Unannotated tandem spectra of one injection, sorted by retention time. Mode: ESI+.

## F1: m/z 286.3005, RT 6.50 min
Major (above 10% of base peak):
93.065; 97.098; 113.132; 125.093; 139.109; 150.132; 153.124; 157.120; 167.145; 179.172; 181.161; 204.099; 220.936; 234.136; 248.242; 256.084; 266.243; 267.213; 268.303; 284.131; 284.280; 284.324

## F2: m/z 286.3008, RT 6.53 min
Major (above 10% of base peak):
107.067; 113.955; 128.008; 131.977; 153.090; 159.115; 160.083; 172.096; 174.115; 178.162; 202.059; 204.116; 239.194; 249.247; 257.257; 264.290; 268.298; 284.289; 284.331

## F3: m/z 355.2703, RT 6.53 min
Major (above 10% of base peak):
121.061; 165.083; 173.074; 193.052; 239.164; 275.161; 288.925; 293.269; 306.925; 317.167; 332.306; 334.949; 335.302; 353.263

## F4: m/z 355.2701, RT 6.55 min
Major (above 10% of base peak):
121.060; 139.074; 159.083; 165.087; 168.991; 178.913; 217.072; 217.107; 220.171; 220.933; 228.130; 234.082; 240.104; 243.898; 275.115; 275.882; 277.057; 279.125; 279.221; 288.919; 295.068; 297.181; 298.955; 307.051; 309.134; 313.168; 314.028; 317.267; 328.262; 338.232; 338.345; 340.281; 352.999; 353.190; 353.266; 353.309

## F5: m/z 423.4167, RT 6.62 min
Major (above 10% of base peak):
98.028; 132.986; 140.143; 147.996; 157.106; 175.073; 205.167; 213.036; 220.935; 239.158; 240.184; 240.879; 255.141; 269.163; 275.195; 283.140; 288.918; 342.279; 343.997; 348.270; 349.230; 355.276; 357.129; 365.132; 372.210; 377.308; 385.169; 406.288; 407.319; 411.399; 417.794; 419.753; 420.279; 421.226; 421.282; 421.868

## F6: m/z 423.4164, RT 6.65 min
Major (above 10% of base peak):
131.049; 140.141; 141.148; 153.914; 158.968; 159.109; 169.100; 171.172; 178.908; 181.052; 184.056; 186.087; 196.087; 201.133; 203.072; 220.925; 220.946; 235.107; 240.148; 247.110; 252.037; 292.943; 294.321; 305.036; 312.211; 330.655; 335.191; 336.201; 339.908; 340.066; 343.217; 347.231; 350.205; 387.228; 421.176; 421.256

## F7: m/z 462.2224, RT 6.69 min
Major (above 10% of base peak):
116.071; 140.142; 149.023; 155.030; 156.095; 193.977; 203.100; 205.126; 217.073; 252.919; 257.080; 288.913; 289.167; 297.155; 301.183; 302.175; 313.158; 321.208; 353.139; 359.171; 361.192; 365.133; 377.730; 377.919; 384.151; 385.401; 393.859; 415.345; 422.249; 434.023; 441.168; 459.229; 459.266; 459.295; 460.266; 460.335

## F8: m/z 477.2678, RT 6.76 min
Major (above 10% of base peak):
123.118; 159.083; 161.058; 166.963; 192.069; 200.085; 248.121; 251.869; 269.199; 279.229; 291.150; 295.096; 301.221; 305.207; 327.197; 327.222; 330.197; 339.167; 351.211; 357.058; 364.825; 365.133; 379.127; 399.231; 407.211; 408.003; 420.092; 428.867; 437.979; 443.797; 457.218; 459.274; 461.334; 474.287; 475.216; 475.300

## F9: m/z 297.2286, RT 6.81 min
Major (above 10% of base peak):
111.113; 125.098; 147.131; 149.127; 151.154; 153.126; 158.963; 161.128; 162.146; 179.969; 180.980; 195.168; 197.967; 205.110; 214.918; 219.213; 226.951; 231.804; 234.238; 253.248; 257.248; 258.283; 258.921; 262.195; 263.237; 268.006; 277.711; 294.133; 295.110; 295.216

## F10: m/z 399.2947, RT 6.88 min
Major (above 10% of base peak):
113.018; 114.093; 122.095; 135.087; 141.046; 151.076; 155.069; 156.074; 157.086; 157.998; 158.071; 170.051; 172.110; 197.067; 198.081; 203.205; 218.104; 219.104; 227.128; 239.174; 249.119; 253.176; 260.172; 269.150; 271.145; 288.244; 320.231; 321.239; 322.252; 323.245; 323.911; 332.032; 355.172; 397.107; 397.232; 397.289

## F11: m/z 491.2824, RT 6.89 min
Major (above 10% of base peak):
188.071; 191.144; 265.960; 310.897; 316.163; 342.327; 343.211; 347.224; 361.192; 376.887; 379.172; 411.282; 413.299; 417.253; 423.202; 438.050; 448.843; 451.161; 489.270; 489.346

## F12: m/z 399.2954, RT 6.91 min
Major (above 10% of base peak):
113.019; 122.093; 139.117; 155.063; 156.070; 157.114; 161.126; 163.108; 171.059; 175.110; 177.160; 185.056; 259.209; 264.958; 278.949; 285.220; 321.172; 321.201; 321.240; 321.940; 323.756; 328.270; 330.173; 340.771; 347.242; 348.326; 355.330; 356.930; 357.151; 362.684; 365.239; 372.210; 379.277; 385.111; 397.291; 397.740

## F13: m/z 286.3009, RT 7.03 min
Major (above 10% of base peak):
77.870; 141.159; 151.999; 166.966; 178.937; 200.188; 211.108; 215.179; 217.037; 220.932; 255.209; 263.114; 267.272; 267.950; 268.300; 283.713; 284.118; 284.289; 284.329

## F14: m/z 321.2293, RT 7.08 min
Major (above 10% of base peak):
76.949; 99.050; 107.068; 107.086; 127.148; 135.073; 153.095; 162.973; 181.092; 191.174; 207.170; 224.069; 232.935; 240.854; 261.142; 262.901; 263.243; 267.982; 280.234; 282.193; 286.957; 287.227; 287.312; 291.116; 291.262; 307.192; 309.835; 312.243; 318.165; 318.655; 319.129; 319.160; 319.202

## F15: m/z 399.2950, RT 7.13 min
Major (above 10% of base peak):
121.065; 123.113; 154.107; 197.125; 240.107; 253.147; 269.137; 276.200; 279.156; 290.217; 305.711; 311.248; 321.254; 323.208; 331.168; 370.239; 383.207; 385.209; 397.241; 397.271; 397.422

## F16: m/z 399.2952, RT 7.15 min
Major (above 10% of base peak):
121.061; 133.062; 157.096; 165.166; 175.111; 177.160; 220.133; 260.181; 261.219; 317.183; 318.197; 321.176; 321.253; 334.215; 334.939; 336.964; 340.874; 357.269; 365.236; 376.226; 381.449; 395.686

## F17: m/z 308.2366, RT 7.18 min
Major (above 10% of base peak):
253.185; 271.185; 286.064; 289.267; 299.052; 305.154; 306.165; 306.198; 306.268

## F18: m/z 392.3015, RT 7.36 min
Major (above 10% of base peak):
164.102; 165.106; 178.117; 206.146; 220.165; 221.171; 222.177; 235.186; 236.160; 249.202; 250.177; 251.181; 290.206; 291.206; 374.300; 375.302; 390.320
Minor (below 10%):
122.055; 150.087; 151.098; 167.043; 179.124; 192.135; 195.118; 237.159; 238.174; 239.186; 252.170; 253.167; 264.096; 264.192; 265.189; 276.193; 278.207; 292.222; 347.305

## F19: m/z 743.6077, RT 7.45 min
Major (above 10% of base peak):
262.178; 374.301; 375.303; 392.317
Minor (below 10%):
142.158; 210.183; 263.176; 335.290; 336.320; 352.320; 376.312; 393.300

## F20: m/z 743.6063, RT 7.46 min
Major (above 10% of base peak):
337.333; 374.300; 375.302; 392.311
Minor (below 10%):
114.089; 135.114; 192.132; 193.157; 210.186; 216.199; 221.200; 225.127; 302.288; 320.294; 334.309; 336.315; 339.342; 352.318; 353.339; 374.208; 374.248; 376.315; 393.308; 517.336; 647.776; 740.501

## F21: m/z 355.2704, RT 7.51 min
Major (above 10% of base peak):
121.076; 121.098; 123.115; 137.058; 143.156; 151.148; 156.889; 177.107; 183.152; 187.057; 192.171; 195.134; 210.151; 210.180; 211.177; 213.207; 215.179; 228.195; 233.196; 247.165; 252.156; 284.951; 288.926; 294.255; 295.273; 305.146; 313.284; 327.278; 331.295; 335.297; 336.300; 337.281; 339.316; 351.161; 352.313; 353.298

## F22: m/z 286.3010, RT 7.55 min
Major (above 10% of base peak):
66.935; 105.065; 109.102; 111.113; 113.130; 133.096; 191.105; 194.085; 210.192; 220.927; 233.191; 248.934; 268.300; 284.287; 284.327

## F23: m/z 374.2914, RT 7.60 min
Major (above 10% of base peak):
123.963; 140.904; 143.084; 143.165; 179.104; 205.121; 211.143; 213.070; 220.931; 227.195; 245.098; 268.259; 280.900; 285.913; 297.178; 306.825; 306.992; 335.226; 337.230; 364.687; 372.239; 372.302; 372.720

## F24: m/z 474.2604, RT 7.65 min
Major (above 10% of base peak):
122.093; 132.983; 174.098; 200.950; 208.166; 220.931; 223.090; 229.118; 231.101; 260.088; 270.987; 287.180; 297.076; 318.829; 329.216; 338.650; 362.176; 367.223; 369.125; 377.269; 384.764; 387.247; 415.653; 420.177; 423.181; 427.261; 436.244; 441.259; 454.473; 458.048; 471.247; 472.266; 472.304

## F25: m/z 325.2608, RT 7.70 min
Major (above 10% of base peak):
90.973; 97.096; 129.989; 133.085; 141.960; 165.163; 171.122; 228.139; 270.150; 279.262; 282.069; 282.280; 286.280; 286.313; 322.265; 323.266

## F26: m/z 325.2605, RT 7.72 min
Major (above 10% of base peak):
121.094; 165.905; 174.105; 199.027; 208.950; 219.973; 239.136; 283.176; 285.075; 285.270; 286.314; 286.991; 305.251; 307.257; 309.235; 309.915; 322.261; 322.349; 323.135; 323.240; 323.341

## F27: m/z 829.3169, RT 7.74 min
Major (above 10% of base peak):
150.025; 158.962; 159.078; 163.100; 202.992; 226.945; 227.956; 235.091; 236.862; 275.060; 277.193; 281.191; 321.174; 367.933; 383.099; 384.100; 395.904; 413.323; 417.326; 419.260; 423.132; 460.885; 470.170; 476.279; 518.888; 533.116; 628.851; 666.817; 677.447; 696.842; 723.300; 757.871; 763.501; 783.414; 826.314; 826.475

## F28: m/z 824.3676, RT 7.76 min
Major (above 10% of base peak):
47.070; 140.076; 195.113; 226.940; 226.972; 235.094; 253.106; 273.175; 302.140; 321.169; 382.226; 383.112; 400.985; 430.910; 446.333; 469.181; 477.201; 523.755; 552.841; 580.787; 581.128; 642.334; 680.310; 681.925; 692.214; 713.414; 727.776; 743.265; 747.414; 764.835; 778.708; 789.378; 807.343; 808.365; 809.369; 821.351

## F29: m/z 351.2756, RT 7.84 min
Major (above 10% of base peak):
129.996; 135.106; 146.123; 162.968; 167.012; 183.079; 183.783; 198.180; 204.076; 210.195; 212.197; 215.077; 225.244; 226.213; 228.106; 273.925; 275.185; 275.248; 278.112; 281.167; 308.137; 308.270; 310.900; 311.293; 312.302; 327.174; 331.259; 333.302; 334.269; 349.183; 349.267

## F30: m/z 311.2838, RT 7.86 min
Major (above 10% of base peak):
101.060; 111.122; 123.078; 149.132; 159.113; 161.095; 190.206; 201.071; 221.894; 237.266; 247.911; 267.126; 268.919; 272.299; 273.142; 275.153; 278.172; 291.266; 293.286; 309.124; 309.156; 309.208

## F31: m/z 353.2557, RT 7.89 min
Major (above 10% of base peak):
109.099; 112.988; 133.082; 137.096; 142.159; 151.090; 157.101; 162.848; 197.234; 211.195; 226.252; 234.164; 235.210; 240.237; 261.094; 265.162; 266.824; 268.103; 272.705; 280.260; 281.775; 285.981; 294.075; 295.192; 308.131; 325.866; 332.303; 335.292; 336.190; 336.252; 336.310; 339.189; 345.091; 350.260; 351.232; 351.279

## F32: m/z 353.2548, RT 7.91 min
Major (above 10% of base peak):
88.957; 109.094; 127.110; 130.994; 141.129; 142.155; 162.136; 175.147; 177.031; 187.051; 189.091; 191.171; 217.181; 220.207; 229.130; 231.159; 257.217; 266.311; 275.817; 288.927; 293.229; 295.283; 297.261; 300.341; 312.180; 314.699; 315.162; 317.342; 321.340; 329.115; 331.299; 335.180; 335.296; 336.325; 351.163; 351.279

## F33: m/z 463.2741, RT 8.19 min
Major (above 10% of base peak):
138.100; 252.938; 313.013; 352.330; 353.123; 411.233; 422.154; 430.013; 460.330; 461.329

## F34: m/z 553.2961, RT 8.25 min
Major (above 10% of base peak):
128.065; 159.961; 205.198; 216.062; 217.058; 226.954; 230.868; 231.060; 247.100; 248.046; 253.090; 253.873; 281.902; 288.924; 392.872; 416.331; 416.887; 453.175; 471.539; 486.863; 491.118; 495.331; 518.462; 536.854; 550.242; 550.372; 550.626; 551.303; 551.355; 551.404; 551.545

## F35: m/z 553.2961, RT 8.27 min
Major (above 10% of base peak):
125.058; 127.080; 149.052; 158.966; 169.092; 215.063; 228.997; 231.064; 260.098; 260.123; 279.045; 283.043; 283.964; 292.905; 296.164; 306.149; 313.235; 405.690; 412.065; 414.841; 417.871; 419.879; 432.295; 437.230; 437.704; 440.185; 459.459; 506.257; 534.243; 534.583; 537.486; 538.437; 551.143; 551.237; 551.355; 551.640

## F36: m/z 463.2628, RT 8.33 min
Major (above 10% of base peak):
199.092; 203.986; 285.049; 352.865; 379.263; 392.209; 393.200; 416.152; 421.263; 425.227; 460.778; 461.257; 461.330

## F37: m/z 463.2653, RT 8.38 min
Major (above 10% of base peak):
132.986; 185.127; 188.093; 217.190; 242.286; 256.971; 271.071; 329.046; 360.235; 404.985; 421.174; 421.250; 426.357; 431.266; 442.791; 448.354; 461.133; 461.285; 461.315; 461.373

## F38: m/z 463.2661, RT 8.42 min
Major (above 10% of base peak):
113.045; 149.017; 242.284; 256.932; 324.910; 327.934; 337.851; 338.173; 347.160; 365.177; 393.226; 394.909; 405.184; 446.235; 460.290

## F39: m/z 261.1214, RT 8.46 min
Major (above 10% of base peak):
109.100; 180.947; 183.114; 201.085; 201.127; 204.085; 218.886; 227.121; 230.953; 236.099; 242.113; 257.100; 258.272; 259.089; 259.278

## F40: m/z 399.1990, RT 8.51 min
Major (above 10% of base peak):
112.995; 137.019; 144.100; 178.118; 210.094; 235.928; 243.064; 265.943; 267.126; 281.213; 297.211; 299.224; 317.225; 324.971; 327.203; 327.236; 335.114; 339.286; 340.304; 342.304; 343.251; 355.245; 359.095; 359.317; 360.741; 365.319; 396.862; 397.290

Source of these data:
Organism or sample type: Cyanobacteria
Mass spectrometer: maXis
Preparation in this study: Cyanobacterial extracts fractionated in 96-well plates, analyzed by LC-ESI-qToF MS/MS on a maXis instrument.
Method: LC-ESI-qToF MS/MS, maXis
Title: Cyanobacteria
Accession: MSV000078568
